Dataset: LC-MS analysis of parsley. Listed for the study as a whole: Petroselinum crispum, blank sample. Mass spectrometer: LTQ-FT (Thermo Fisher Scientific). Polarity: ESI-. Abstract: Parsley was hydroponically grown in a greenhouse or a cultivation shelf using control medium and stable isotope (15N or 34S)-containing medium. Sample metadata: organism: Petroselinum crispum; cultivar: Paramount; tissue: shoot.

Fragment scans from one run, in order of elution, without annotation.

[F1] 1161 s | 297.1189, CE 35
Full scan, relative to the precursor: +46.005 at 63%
idx;mass;Relative
1;88.9144;7
2;98.8721;8
3;100.9733;29
4;113.0024;29
5;116.9325;6
6;128.0083;7
7;128.8995;11
8;135.0819;100
9;143.0278;20
10;149.0461;6
11;160.9178;47
12;175.0467;9
13;179.0287;35
14;181.2343;10
15;213.2240;5
16;223.0099;5
17;225.1284;9
18;251.1758;15
19;253.0747;7
20;269.2679;13
21;279.1402;11
22;282.1174;9

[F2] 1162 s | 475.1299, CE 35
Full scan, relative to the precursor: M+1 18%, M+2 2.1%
idx;mass;Relative
1;133.0471;11
2;195.1874;24
3;302.8018;9
4;313.1985;10
5;354.2755;15
6;359.2639;29
7;369.0344;10
8;370.9478;17
9;374.9598;19
10;376.7408;10
11;385.2452;100
12;413.0723;31
13;429.1563;36
14;430.9439;26
15;456.9638;26
16;457.6702;9

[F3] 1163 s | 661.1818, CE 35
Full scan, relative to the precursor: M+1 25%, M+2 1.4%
idx;mass;Relative
1;392.9517;4
2;411.2686;5
3;435.1477;5
4;453.0948;7
5;471.2674;70
6;513.1981;18
7;567.1921;11
8;585.2612;39
9;601.3018;16
10;619.2675;8
11;629.2120;100
12;643.1729;25

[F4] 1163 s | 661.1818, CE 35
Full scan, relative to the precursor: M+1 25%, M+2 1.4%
idx;mass;Relative
1;317.1181;4
2;381.7099;3
3;411.2301;7
4;453.1968;7
5;471.2402;42
6;472.1635;78
7;485.9848;6
8;495.0269;6
9;496.3696;5
10;513.1735;7
11;514.1068;25
12;526.3080;4
13;568.0577;25
14;569.7667;5
15;576.0665;4
16;585.6398;35
17;586.3325;33
18;602.2257;27
19;620.3337;14
20;629.5168;34
21;630.2869;100
22;644.3294;33

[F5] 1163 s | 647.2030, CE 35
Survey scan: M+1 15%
idx;mass;Relative
1;220.9945;7
2;227.0471;7
3;245.0933;14
4;265.2328;25
5;283.0646;17
6;381.2442;4
7;397.2556;35
8;415.2592;30
9;435.2355;7
10;454.2406;7
11;471.4620;6
12;473.1396;4
13;478.8925;6
14;515.2608;8
15;528.9209;4
16;557.0599;4
17;569.1855;19
18;573.4605;10
19;587.2231;74
20;605.3976;100
21;615.2241;69
22;629.2921;6

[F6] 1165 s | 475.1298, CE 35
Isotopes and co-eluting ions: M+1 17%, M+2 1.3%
idx;mass;Relative
1;132.8770;12
2;208.8971;8
3;221.2025;21
4;225.0446;15
5;307.2582;11
6;329.1864;29
7;341.0213;100
8;342.0115;8
9;343.7638;25
10;355.1263;27
11;377.1321;19
12;385.2438;75
13;398.9986;17
14;401.0656;13
15;414.7708;17
16;428.4007;14
17;429.4097;12
18;430.7535;8
19;444.8483;30
20;455.0054;17
21;456.6508;36
22;457.4774;30

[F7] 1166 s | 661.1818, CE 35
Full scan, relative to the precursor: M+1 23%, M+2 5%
idx;mass;Relative
1;411.2300;4
2;435.1992;7
3;453.2565;8
4;471.2394;67
5;495.1594;3
6;513.2042;16
7;525.1243;4
8;553.3560;5
9;567.3224;9
10;585.2654;53
11;601.2686;10
12;619.2448;11
13;629.2722;100
14;643.2730;27

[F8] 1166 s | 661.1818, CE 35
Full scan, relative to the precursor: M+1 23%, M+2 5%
idx;mass;Relative
1;393.3022;3
2;412.4379;9
3;454.1718;4
4;471.2661;19
5;472.1943;41
6;473.1667;8
7;496.5090;5
8;513.4172;13
9;514.2834;33
10;535.0175;5
11;550.4700;8
12;586.1962;53
13;602.0974;22
14;620.3903;14
15;629.3637;20
16;630.2599;100
17;644.3115;39

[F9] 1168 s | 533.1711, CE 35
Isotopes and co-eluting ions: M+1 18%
idx;mass;Relative
1;191.1425;100
2;350.8389;3
3;486.7768;4
4;514.7964;7

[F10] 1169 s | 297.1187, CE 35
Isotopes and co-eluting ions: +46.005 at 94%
idx;mass;Relative
1;89.1269;10
2;101.0042;30
3;112.8709;13
4;116.9447;7
5;118.9742;12
6;128.9475;9
7;131.0871;4
8;134.9697;100
9;142.9355;22
10;149.1760;4
11;161.0081;45
12;175.0393;8
13;177.0254;4
14;179.0022;39
15;181.1019;6
16;195.0948;6
17;212.0120;6
18;251.0833;17
19;253.0193;10
20;278.2230;4
21;279.2049;6
22;282.3119;6

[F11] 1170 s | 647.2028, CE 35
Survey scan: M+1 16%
idx;mass;Relative
1;215.0237;7
2;245.1527;5
3;265.0993;6
4;304.9913;4
5;379.2553;6
6;397.3154;15
7;415.2296;29
8;437.3971;6
9;470.9093;6
10;511.4404;10
11;512.9772;4
12;515.3396;5
13;555.1234;7
14;558.8881;5
15;573.3265;6
16;587.2308;65
17;588.2728;4
18;603.5524;5
19;605.2374;100
20;610.9589;7
21;615.1558;57
22;628.9433;8

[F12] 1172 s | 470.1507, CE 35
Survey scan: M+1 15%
idx;mass;Relative
1;262.8306;4
2;308.1429;3
3;341.1542;100
4;452.1505;8

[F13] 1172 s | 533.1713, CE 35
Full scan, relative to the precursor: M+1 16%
idx;mass;Relative
1;191.0167;100
2;359.1306;4
3;441.1624;3

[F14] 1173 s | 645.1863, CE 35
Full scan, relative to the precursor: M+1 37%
idx;mass;Relative
1;363.3776;3
2;453.2386;6
3;469.0482;4
4;513.2991;26
5;543.2902;4
6;566.8762;14
7;567.5077;8
8;585.1760;100
9;603.3497;10
10;613.3469;8

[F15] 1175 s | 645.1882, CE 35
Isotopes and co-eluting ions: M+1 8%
idx;mass;Relative
1;317.2294;4
2;380.9835;5
3;435.2397;6
4;453.1882;7
5;493.0173;4
6;513.2704;35
7;552.7910;5
8;567.2591;37
9;585.1935;100
10;600.9067;5
11;603.1365;4
12;613.5728;3
13;627.1310;7

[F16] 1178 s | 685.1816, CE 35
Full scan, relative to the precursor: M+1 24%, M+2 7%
idx;mass;Relative
1;303.0896;7
2;321.0914;7
3;362.9863;6
4;521.2053;19
5;539.1028;7
6;581.1553;27
7;625.1296;23
8;667.1035;100

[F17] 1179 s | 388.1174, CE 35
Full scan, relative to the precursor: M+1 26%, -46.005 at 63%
idx;mass;Relative
1;341.0779;13
2;342.1418;100

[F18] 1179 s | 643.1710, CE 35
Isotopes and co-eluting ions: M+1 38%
idx;mass;Relative
1;299.9275;4
2;301.0716;8
3;303.0250;22
4;321.1541;9
5;437.1929;5
6;479.0359;28
7;497.2128;11
8;539.1257;31
9;625.1248;100

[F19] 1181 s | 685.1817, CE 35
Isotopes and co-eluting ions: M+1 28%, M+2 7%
idx;mass;Relative
1;303.1478;11
2;320.9307;4
3;344.9719;8
4;521.0905;17
5;538.9897;8
6;581.2482;25
7;625.2737;29
8;643.4028;3
9;667.1196;100

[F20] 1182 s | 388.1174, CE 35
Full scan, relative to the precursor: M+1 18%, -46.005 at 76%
idx;mass;Relative
1;342.2113;100

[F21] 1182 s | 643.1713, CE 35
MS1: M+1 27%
idx;mass;Relative
1;303.1195;16
2;321.1424;11
3;403.2472;4
4;437.1543;9
5;479.2305;25
6;497.0743;6
7;539.2101;27
8;625.1133;100

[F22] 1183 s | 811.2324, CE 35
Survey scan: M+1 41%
idx;mass;Relative
1;311.1579;64
2;468.8973;58
3;557.2189;90
4;592.3801;74
5;677.0010;100
6;751.0818;65
7;793.3877;90

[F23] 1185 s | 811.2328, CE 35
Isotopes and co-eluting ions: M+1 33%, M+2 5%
idx;mass;Relative
1;311.2416;56
2;353.3637;28
3;545.1204;26
4;682.0845;15
5;682.7932;100
6;719.3292;33
7;725.2963;55

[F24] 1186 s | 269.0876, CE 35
idx;mass;Relative
1;133.0228;27
2;149.0167;14
3;151.0612;10
4;159.0672;6
5;161.2412;4
6;181.1083;7
7;183.1259;4
8;196.9800;3
9;201.0236;12
10;202.1041;3
11;223.0862;100
12;225.0801;52
13;226.1049;7
14;227.0788;7
15;241.1664;5
16;250.9992;14

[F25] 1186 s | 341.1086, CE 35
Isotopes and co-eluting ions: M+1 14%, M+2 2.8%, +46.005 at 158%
idx;mass;Relative
1;101.9383;6
2;113.0229;18
3;114.0532;4
4;118.8519;4
5;142.8904;11
6;144.0627;12
7;161.0408;4
8;174.9746;100
9;178.9622;64
10;180.0571;40
11;191.1278;9
12;196.0727;4
13;253.8572;7
14;258.1219;7
15;279.2639;4
16;281.8891;8
17;296.1744;9
18;297.8972;21

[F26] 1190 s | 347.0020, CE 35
idx;mass;Relative
1;132.9983;16
2;174.9734;100
3;191.0397;8
4;286.9861;8
5;301.0895;5
6;303.1526;6

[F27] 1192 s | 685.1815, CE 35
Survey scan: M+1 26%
idx;mass;Relative
1;303.2161;16
2;345.2027;6
3;434.0352;4
4;480.3735;5
5;514.0750;6
6;521.2932;11
7;522.2342;43
8;539.1181;7
9;539.9999;5
10;582.3580;5
11;625.2667;8
12;626.2667;27
13;667.1895;21
14;668.1666;100

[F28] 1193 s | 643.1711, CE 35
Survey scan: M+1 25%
idx;mass;Relative
1;302.1533;5
2;304.2594;8
3;322.1608;4
4;480.0372;18
5;489.8720;4
6;498.1876;12
7;540.3197;55
8;545.9632;4
9;626.2192;100

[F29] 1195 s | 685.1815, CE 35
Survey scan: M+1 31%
idx;mass;Relative
1;304.1902;3
2;321.2373;13
3;345.9585;5
4;364.1772;4
5;419.0026;4
6;479.2303;4
7;521.1810;16
8;522.1497;40
9;539.2239;4
10;540.2045;7
11;551.9643;3
12;557.1216;6
13;582.2597;43
14;601.9034;6
15;626.1574;27
16;644.3077;8
17;667.4166;19
18;668.2212;100

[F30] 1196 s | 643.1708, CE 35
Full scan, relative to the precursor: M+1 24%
idx;mass;Relative
1;438.4190;4
2;479.3750;3
3;497.5297;4
4;540.0379;37
5;626.0669;100
